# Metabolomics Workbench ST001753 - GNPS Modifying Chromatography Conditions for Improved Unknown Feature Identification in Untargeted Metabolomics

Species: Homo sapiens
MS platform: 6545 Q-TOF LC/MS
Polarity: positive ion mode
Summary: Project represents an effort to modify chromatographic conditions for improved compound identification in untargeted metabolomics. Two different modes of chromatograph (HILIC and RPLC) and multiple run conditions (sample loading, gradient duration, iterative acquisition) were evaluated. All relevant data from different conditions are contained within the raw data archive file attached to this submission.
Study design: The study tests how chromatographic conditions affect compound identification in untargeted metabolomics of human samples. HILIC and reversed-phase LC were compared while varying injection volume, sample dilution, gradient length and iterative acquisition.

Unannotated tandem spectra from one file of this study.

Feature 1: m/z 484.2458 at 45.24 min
#mass	RA
129.104	423
147.117	1152
177.099	766
181.084	653
199.147	638
211.142	396
217.030	417
229.151	856
243.018	682
251.120	722
289.084	392
291.167	719
296.158	664
303.167	918
307.166	434
309.201	801
325.196	468
359.079	394
359.158	10000
360.159	466
367.211	495
448.145	482

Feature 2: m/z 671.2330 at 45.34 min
#mass	RA
220.106	1102
307.112	916
321.078	827
343.116	1356
348.853	599
418.138	582
464.129	972
495.300	576
496.217	517
536.158	1888
540.254	1265
566.193	1031
567.994	729
577.242	813
607.738	634
613.964	1118
625.087	556
653.059	522
653.218	8203
653.602	1088
654.217	2881
671.234	10000

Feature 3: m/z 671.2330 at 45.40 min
#mass	RA
70.066	1083
126.057	1410
174.051	900
278.182	884
279.138	1031
299.097	858
312.100	1705
323.102	1061
431.009	1387
495.297	1580
496.286	1011
561.270	943
581.859	2100
592.195	1063
653.159	1192
653.218	5645
653.887	949
654.209	1076
654.769	1236
658.013	1131
667.924	1532
671.232	10000

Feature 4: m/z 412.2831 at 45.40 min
#mass	RA
76.039	9150
95.047	5576
95.084	8091
119.083	6821
138.065	5464
171.946	3848
175.076	4861
227.143	4846
231.029	3516
237.114	8945
237.141	5767
258.224	3582
265.103	3916
309.060	6191
334.197	5742
337.070	4202
337.254	10000
337.713	3916
358.240	5122
366.105	4297
367.117	5405
412.286	9282

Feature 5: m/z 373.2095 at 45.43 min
#mass	RA
71.049	5164
83.050	4591
85.027	6993
147.081	4700
157.068	10000
190.059	6847
208.825	3189
225.931	5819
229.080	6310
230.153	4745
237.086	3831
243.042	7712
260.177	3867
264.084	3185
271.092	5469
294.302	3057
297.116	5045
309.032	4197
309.068	4263
315.077	3301
329.203	4145
355.190	9818

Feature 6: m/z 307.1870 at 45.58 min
#mass	RA
43.017	5641
81.032	6084
95.084	5840
101.060	4807
112.081	5391
119.086	4957
121.101	8608
123.116	6659
131.084	4370
156.974	4528
161.094	6107
165.000	5207
185.066	7343
193.046	5699
215.050	10000
225.161	6377
229.152	4485
243.041	4362
249.076	5929
253.154	5814
255.021	6090
276.039	5124

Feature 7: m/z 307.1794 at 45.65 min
#mass	RA
43.018	5732
55.018	7173
69.034	5210
74.023	5049
76.021	6099
123.119	5967
128.061	5356
134.009	8511
143.014	5078
146.988	4910
147.118	5371
149.006	4595
166.872	5156
171.877	6377
188.875	6597
202.870	4683
229.120	5977
261.178	5562
266.158	10000
271.060	5439
271.094	4348
289.178	5439

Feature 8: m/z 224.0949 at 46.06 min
#mass	RA
40.971	3101
54.985	1996
65.037	1305
80.999	685
81.069	1313
85.064	1221
91.054	974
93.068	2389
98.970	2333
103.057	529
108.044	1376
109.031	1371
110.977	2365
124.076	1059
150.034	1162
163.983	903
168.074	565
174.904	1102
181.098	905
183.067	10000
183.857	665
206.097	1010

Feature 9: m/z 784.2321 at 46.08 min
#mass	RA
122.053	557
184.072	1187
216.099	639
256.119	1451
300.108	1735
301.117	2292
314.125	1094
329.110	965
338.118	709
448.093	730
583.264	565
613.095	715
614.233	10000
615.236	1871
619.242	751
622.812	815
645.196	2094
646.198	1021
649.219	858
766.221	7930
767.233	940
784.229	638

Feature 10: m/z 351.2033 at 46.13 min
#mass	RA
43.017	7207
43.054	7272
72.083	10000
83.046	6322
87.043	8595
93.071	8227
95.048	8087
95.084	6589
96.088	7421
97.066	6208
107.049	5788
115.033	5696
142.938	7754
143.083	7290
161.129	5665
163.077	7474
234.961	6020
239.078	5963
281.112	8940
282.074	6187
293.132	9720
315.193	6848

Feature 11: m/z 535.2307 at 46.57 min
#mass	RA
86.096	2936
99.080	2255
113.962	3831
141.057	3179
202.997	2590
224.175	2586
249.111	2255
288.915	3504
303.152	2506
305.059	4209
341.163	2731
359.180	6944
359.215	10000
360.099	4719
360.175	2514
373.143	3456
445.743	2984
455.206	3807
456.275	4723
473.161	2331
475.196	2532
517.198	7205

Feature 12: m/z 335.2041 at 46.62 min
#mass	RA
57.033	8904
71.087	5213
97.100	7974
107.046	6265
123.042	8356
133.101	10000
141.129	5930
150.137	6157
161.095	9034
165.091	7541
167.105	6968
174.092	5620
177.088	6619
185.095	7657
223.097	5689
225.119	5180
239.136	5321
256.840	5862
265.137	8125
299.124	9820
317.061	6330
317.172	6698

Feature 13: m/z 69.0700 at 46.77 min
#mass	RA
41.039	10000
42.034	4775

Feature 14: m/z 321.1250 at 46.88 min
#mass	RA
55.055	5327
83.084	3064
95.048	3918
109.100	3914
110.060	2844
123.080	3215
147.077	4092
167.088	3308
177.083	3284
205.116	3616
206.188	3572
223.002	3835
225.158	3464
231.835	4316
239.176	2954
241.947	3337
243.171	3145
275.127	3682
288.881	5278
289.137	2869
303.150	4392
321.129	10000

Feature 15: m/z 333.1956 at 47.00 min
#mass	RA
69.033	6138
81.072	4810
97.064	5449
99.079	6934
107.084	9092
109.063	8184
119.048	5347
125.056	5928
157.100	5317
159.076	5166
173.120	5718
201.071	5342
203.068	7290
227.124	6753
235.130	5537
241.093	5688
241.118	6260
249.055	5498
254.866	6411
256.024	4893
269.817	5005
333.200	10000

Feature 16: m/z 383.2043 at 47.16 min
#mass	RA
84.051	3638
85.027	7754
86.094	3752
111.114	3770
123.079	3313
171.076	2313
179.103	10000
182.165	3972
191.104	3799
205.155	5220
210.130	2896
211.093	4890
212.157	3010
229.117	3435
235.129	3174
273.189	2338
283.149	2756
303.101	5234
321.161	2615
323.189	2385
347.204	4412
383.200	8193

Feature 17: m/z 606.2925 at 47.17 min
#mass	RA
101.069	1595
125.059	1920
138.066	1260
155.104	1632
166.057	1215
180.085	2507
192.077	2861
195.070	1317
220.093	1353
251.151	4702
301.149	2844
366.117	4456
384.125	1567
386.212	1210
387.225	4968
430.251	1450
430.292	10000
431.283	3215
438.223	1716
539.339	1273
549.783	1907
578.266	8237

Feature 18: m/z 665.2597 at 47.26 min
#mass	RA
115.956	2776
121.082	3608
205.096	3672
257.155	2583
263.137	4126
305.153	4639
315.095	7993
315.127	3164
333.106	3384
425.127	2827
443.146	3977
511.197	6226
515.192	2742
527.207	3333
529.206	5073
543.196	3186
577.226	2566
581.113	2520
587.166	4409
633.252	8394
647.223	2756
665.251	10000

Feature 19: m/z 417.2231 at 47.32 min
#mass	RA
100.110	659
125.097	608
137.093	934
139.110	568
163.037	808
177.123	587
193.075	715
203.097	601
204.142	595
223.094	1147
250.045	618
250.997	839
267.139	687
313.807	1229
357.093	648
364.058	1052
369.060	728
371.133	640
374.157	803
381.130	1306
399.209	2258
417.222	10000

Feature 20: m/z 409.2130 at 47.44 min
#mass	RA
61.040	2552
69.069	3991
74.062	3012
109.100	4102
123.041	4490
135.078	2558
143.019	1934
179.128	2437
180.131	2621
191.178	2335
228.110	3373
263.060	3118
275.197	4683
292.120	2782
303.192	7239
308.189	2596
309.023	2107
319.056	2458
329.193	8074
349.194	4398
391.246	3064
409.218	10000

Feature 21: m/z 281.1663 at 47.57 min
#mass	RA
43.016	3730
67.051	3821
83.048	10000
85.027	7476
91.050	6621
95.084	7231
113.056	4551
119.045	8066
123.078	3704
125.092	5718
133.096	4341
149.092	4148
153.051	5264
167.114	4060
169.062	4111
179.063	4177
203.103	4417
211.146	5801
224.060	4016
231.093	7090
252.890	7183
281.162	9595

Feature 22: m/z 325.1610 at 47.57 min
#mass	RA
55.015	2390
85.064	2032
114.087	1757
138.134	1321
139.073	2377
165.083	1117
171.135	1458
200.032	858
210.053	2234
229.024	1183
239.031	976
241.022	1753
262.203	837
281.122	1437
288.123	1846
289.063	994
289.170	1827
293.085	2581
303.042	980
307.148	894
307.216	1356
325.157	10000

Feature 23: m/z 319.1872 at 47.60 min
#mass	RA
43.011	1517
61.020	1774
95.076	1526
97.092	1807
100.101	1785
111.034	2000
120.956	1542
123.071	1532
165.082	6992
165.864	1907
167.023	1807
170.086	3179
171.090	10000
177.077	1578
203.097	2642
217.110	1956
223.118	1592
245.145	2007
254.855	1625
261.133	5000
273.130	2024
273.173	2952

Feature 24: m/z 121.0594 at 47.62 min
#mass	RA
40.013	357
51.017	1297
52.011	437
65.031	566
67.022	1918
77.031	10000
78.038	563
91.046	5225
93.061	1585
94.032	7747
106.057	424

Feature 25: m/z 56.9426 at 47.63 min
#mass	RA
54.928	10000

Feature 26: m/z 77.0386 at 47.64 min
#mass	RA
42.997	1163
46.978	490
50.007	1078
51.014	10000

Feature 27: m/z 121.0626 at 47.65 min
#mass	RA
51.014	745
65.029	500
67.019	1278
77.028	10000
91.043	5649
93.059	1517
94.029	4744
106.055	398

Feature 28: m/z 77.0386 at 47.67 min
#mass	RA
46.979	385
48.997	718
50.004	2302
51.014	10000

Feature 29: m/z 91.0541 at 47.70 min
#mass	RA
41.031	823
51.013	650
62.952	845
62.972	2573
63.013	2272
65.029	10000
72.927	692
73.927	338
81.926	539

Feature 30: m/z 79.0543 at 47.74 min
#mass	RA
51.015	5186
53.030	1187
77.029	10000

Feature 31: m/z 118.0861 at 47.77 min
#mass	RA
44.045	6919
45.029	3945
46.060	1349
58.059	8843
59.067	10000
62.975	313
71.923	457
72.074	4470
72.930	1981
74.090	2544
100.104	2590

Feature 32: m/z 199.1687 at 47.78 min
#mass	RA
41.034	2079
43.049	6401
55.012	905
55.049	10000
57.065	2444
69.064	7207
71.044	899
71.078	1379
73.058	1000
77.033	776
79.046	1096
81.063	1747
83.042	723
83.078	4890
93.062	1153
95.079	2874
97.058	1146
97.093	1035
107.079	2050
109.093	977
111.112	1488
119.075	874

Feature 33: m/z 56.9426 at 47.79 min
#mass	RA
41.033	10000
42.029	2293

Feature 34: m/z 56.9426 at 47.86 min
#mass	RA
55.934	10000
56.050	1450
56.376	143
56.940	2106
56.964	1486
57.051	266

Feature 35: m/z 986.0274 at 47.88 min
#mass	RA
70.063	71
120.078	76
142.936	67
187.940	75
207.108	73
239.144	65
316.166	84
330.189	70
385.244	80
436.228	64
467.252	93
474.240	81
601.334	90
719.864	82
749.372	80
814.929	64
888.292	84
920.411	76
960.006	64
977.486	154
978.020	161
986.025	10000

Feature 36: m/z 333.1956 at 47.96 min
#mass	RA
69.068	5764
74.096	7084
83.048	7125
93.069	7172
97.064	5141
120.086	6047
131.084	7980
147.114	6229
149.059	8202
151.112	5990
185.132	5418
191.104	5603
215.100	6094
222.032	6232
239.175	5387
247.838	6007
248.091	6832
270.825	5205
287.192	5232
301.143	10000
303.997	6246
315.157	7374

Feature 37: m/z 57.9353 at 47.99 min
#mass	RA
41.040	237
42.034	3013
43.041	714
44.050	1053
57.935	10000

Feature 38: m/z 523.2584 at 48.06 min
#mass	RA
59.074	555
85.027	416
142.940	974
197.078	1161
211.147	643
237.113	2488
248.118	839
281.104	10000
309.103	560
329.077	427
331.189	800
347.115	722
347.181	957
347.210	1357
353.187	430
404.980	605
416.319	522
424.145	431
459.198	657
463.255	881
475.066	761
523.258	3352

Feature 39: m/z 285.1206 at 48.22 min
#mass	RA
55.054	1783
69.070	1927
70.066	2158
81.033	4087
85.104	1840
112.954	2234
119.084	2781
121.100	2096
125.095	2106
151.862	2881
156.065	2218
193.117	1948
211.039	2401
225.102	3667
226.111	4468
243.109	1808
249.125	2020
252.787	2314
257.133	2417
267.208	1970
270.104	3223
285.119	10000

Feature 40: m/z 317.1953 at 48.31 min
#mass	RA
43.056	7915
57.047	4766
81.069	5410
95.087	6245
102.089	4402
109.102	4844
111.044	4312
117.070	5239
133.099	4463
134.095	5054
152.065	4907
185.094	4465
186.130	10000
211.100	5981
228.101	5654
244.128	4382
252.100	4370
254.191	4512
257.122	4756
284.112	9648
287.134	9131
299.138	8887

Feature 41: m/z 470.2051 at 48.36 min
#mass	RA
74.095	7446
100.111	6201
105.069	7988
109.101	7671
110.036	6875
135.082	5493
137.013	6514
151.057	10000
164.114	5259
165.109	5796
165.123	8330
186.087	5698
192.153	5371
196.124	6797
239.125	5205
248.142	6323
256.127	6919
305.078	6719
311.874	9072
331.171	6968
349.104	8701
418.151	5981

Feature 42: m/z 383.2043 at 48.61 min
#mass	RA
43.018	7901
57.071	5794
93.069	4387
95.086	7222
99.042	4420
109.100	4176
111.044	5225
111.081	10000
129.055	5728
149.133	4278
150.050	4402
154.061	4348
179.106	4630
197.074	5298
199.014	4928
208.064	5337
276.158	5331
287.154	4059
295.147	4672
298.131	3915
342.077	4829
365.208	7751

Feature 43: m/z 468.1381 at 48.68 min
#mass	RA
136.988	1809
163.964	958
177.948	2747
239.175	779
265.103	897
271.095	1991
283.098	778
291.116	1263
292.115	1592
293.204	764
317.208	1282
329.106	1560
329.138	10000
330.141	1071
345.147	1113
380.219	953
388.243	941
406.150	845
409.114	1910
422.099	790
427.107	3198
436.201	802

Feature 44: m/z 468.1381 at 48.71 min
#mass	RA
85.103	1647
100.112	3804
107.083	1042
136.918	1047
180.117	1151
196.950	994
219.030	908
228.180	1014
230.159	989
327.122	1079
329.140	10000
336.099	1127
345.152	1367
347.144	1357
359.183	1416
361.245	905
369.341	1013
403.967	1011
422.102	920
427.104	919
450.137	1338
450.783	1157

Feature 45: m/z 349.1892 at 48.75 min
#mass	RA
80.023	4755
81.070	5733
123.076	4785
125.060	10000
129.054	5425
153.049	5104
155.074	4717
162.057	5091
184.909	7007
187.111	4580
191.106	5440
194.100	4636
197.075	5672
209.133	7826
240.157	4161
250.926	5369
257.121	5632
261.185	5222
268.846	5425
272.980	8878
283.102	4762
289.102	8311

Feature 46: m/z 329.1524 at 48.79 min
#mass	RA
85.027	570
98.984	10000
255.112	2856
283.105	1056
297.121	697
329.148	580

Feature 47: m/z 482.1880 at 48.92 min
#mass	RA
85.065	1122
121.063	1160
136.921	3252
142.935	1805
158.079	1421
164.920	2334
175.067	1753
175.144	1240
177.949	5493
178.950	1443
187.144	922
190.014	1332
208.898	1175
253.188	1527
277.000	1470
307.185	1063
325.155	1241
326.135	1025
330.128	1417
347.116	1246
409.135	10000
463.960	1176

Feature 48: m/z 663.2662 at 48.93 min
#mass	RA
143.118	731
266.155	401
267.108	499
275.223	392
295.204	376
299.141	717
348.191	379
351.135	361
358.142	517
409.134	800
496.173	1735
507.660	455
509.215	398
510.218	349
528.193	1165
570.272	358
606.893	680
631.237	10000
632.244	790
645.242	637
645.261	469
663.274	1033

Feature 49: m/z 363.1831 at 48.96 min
#mass	RA
40.961	6714
43.054	8487
115.074	5152
136.059	5462
143.093	10000
145.063	5027
149.095	4674
151.058	5740
159.904	5947
167.139	6589
180.136	8313
186.857	6746
189.090	6170
197.061	9314
204.065	7508
205.080	5365
206.122	6839
253.095	6001
260.124	4633
287.195	5161
326.080	6143
334.064	5871

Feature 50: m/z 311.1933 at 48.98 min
#mass	RA
43.018	4373
64.977	5824
73.029	4963
73.039	5194
83.047	6451
87.101	4846
93.973	7412
95.048	4487
95.085	10000
105.971	5372
107.085	6451
122.068	5335
127.074	6711
149.060	4655
170.865	5685
171.097	6413
179.106	5712
183.117	5191
189.127	7120
215.142	9123
249.972	5643
265.173	9368

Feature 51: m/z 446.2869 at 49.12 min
#mass	RA
71.068	2925
100.075	4333
100.112	2286
119.047	2224
128.037	2500
135.115	3247
141.055	2681
147.067	1934
150.137	2922
199.146	2930
200.147	2312
227.137	2803
308.095	2487
321.118	2510
335.230	4067
338.065	2294
354.246	3333
382.072	1971
411.269	2423
414.131	3848
429.288	2036
446.284	10000

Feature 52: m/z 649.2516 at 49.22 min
#mass	RA
70.067	2150
143.116	1669
204.090	1221
205.095	918
220.055	1074
293.208	1012
301.121	928
315.129	1315
347.120	1249
367.240	1331
370.192	1257
427.146	1534
443.147	1170
472.294	892
473.309	5425
477.488	1705
540.271	953
589.124	1614
599.242	2205
607.753	1029
627.632	1176
649.251	10000

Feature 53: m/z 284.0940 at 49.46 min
#mass	RA
67.054	491
72.937	3245
81.069	850
102.949	917
110.989	513
113.964	10000
122.095	679
133.061	394
151.022	865
153.036	550
162.872	1278
162.905	455
183.007	1313
184.132	1350
185.059	595
206.122	1012
215.069	878
229.020	865
233.916	586
234.090	1080
252.055	1099
266.118	455

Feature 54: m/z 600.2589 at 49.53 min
#mass	RA
118.086	483
125.095	842
224.106	1077
237.107	523
273.123	545
285.120	1112
297.121	856
299.138	1205
301.152	1184
313.116	1439
314.157	966
315.168	677
405.032	587
409.197	881
413.172	1663
469.060	675
477.231	502
556.261	498
572.258	706
582.237	4290
583.254	3267
600.264	10000

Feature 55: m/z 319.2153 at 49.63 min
#mass	RA
55.054	7329
69.070	5122
107.084	10000
121.030	5781
123.079	7095
139.112	7388
141.126	5811
149.095	6748
151.145	7021
164.083	5518
166.097	5366
197.865	6963
200.023	5913
203.105	8799
211.145	8018
220.173	9175
251.103	5781
259.167	5723
263.162	7441
267.090	7505
273.071	7119
301.217	5483

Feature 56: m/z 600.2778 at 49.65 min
#mass	RA
116.109	994
184.072	1334
285.120	2494
286.124	938
297.123	1482
298.125	790
299.138	5874
300.142	2017
301.151	970
303.135	1091
313.153	1589
314.157	1403
315.168	814
367.164	729
412.201	651
424.204	794
540.593	908
547.240	711
582.240	2246
583.255	4348
598.246	651
600.271	10000

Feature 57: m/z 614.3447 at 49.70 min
#mass	RA
118.083	756
180.100	10000
181.104	2012
276.132	652
285.124	2484
303.134	1326
305.187	1993
306.186	1428
314.096	510
314.148	535
355.180	602
414.238	550
420.316	1164
438.318	2252
506.126	680
555.231	820
579.214	692
582.244	3662
596.209	518
596.775	518
597.234	971
614.346	4175

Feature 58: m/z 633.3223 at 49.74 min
#mass	RA
242.119	982
271.138	1042
285.154	1081
288.141	1698
289.112	929
301.114	1654
304.128	939
327.130	1102
329.145	10000
333.147	1454
351.214	1130
359.217	948
381.107	1600
456.312	1115
508.215	1037
533.267	1198
545.313	1198
583.279	973
597.236	1031
597.829	927
615.240	1511
633.328	7676

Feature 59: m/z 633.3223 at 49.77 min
#mass	RA
72.079	1145
129.101	1403
175.094	1250
202.083	1038
203.082	1250
245.917	1261
292.953	1091
299.138	1498
300.139	1238
301.117	1201
316.136	1085
324.171	1172
325.150	1372
329.146	10000
330.146	2096
331.157	1500
383.155	1654
508.245	2327
567.232	1019
615.229	2932
617.538	1541
633.325	6475

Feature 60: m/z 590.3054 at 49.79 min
#mass	RA
86.097	1384
155.984	718
346.139	822
368.808	1190
377.127	2368
405.729	1006
406.211	906
413.261	972
414.221	1685
414.266	3308
414.319	682
430.097	837
444.191	971
454.959	891
464.163	684
464.221	2181
465.222	4749
466.229	3838
474.276	1040
526.056	997
531.035	872
590.298	10000

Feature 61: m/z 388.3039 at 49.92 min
#mass	RA
55.054	5474
56.049	6919
85.029	6641
99.047	5864
100.112	5894
121.102	6216
131.082	9990
159.079	6338
173.989	8423
184.073	6152
188.013	6860
220.944	5767
230.081	9434
251.041	5562
258.092	5483
264.085	8984
264.158	6572
266.842	9111
308.750	10000
338.817	5977
344.182	7212
388.305	8682

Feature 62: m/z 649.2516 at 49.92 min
#mass	RA
102.066	751
139.037	735
217.028	944
234.114	790
242.862	989
284.075	815
301.241	842
315.131	1554
316.099	1310
317.116	2343
322.011	935
353.221	778
409.169	740
426.132	941
442.248	849
443.146	766
449.036	889
473.311	919
477.180	1364
519.109	916
632.236	865
649.247	10000

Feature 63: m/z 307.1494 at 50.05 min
#mass	RA
93.071	5396
95.087	10000
97.102	5547
99.079	5020
107.048	4636
109.099	8237
138.098	5796
147.114	6621
152.997	5029
166.130	4995
170.056	6377
172.860	7178
178.081	7388
179.107	5464
191.012	4746
191.038	5635
193.083	5352
199.001	6489
231.130	5479
245.086	4832
261.043	4712
271.094	5684
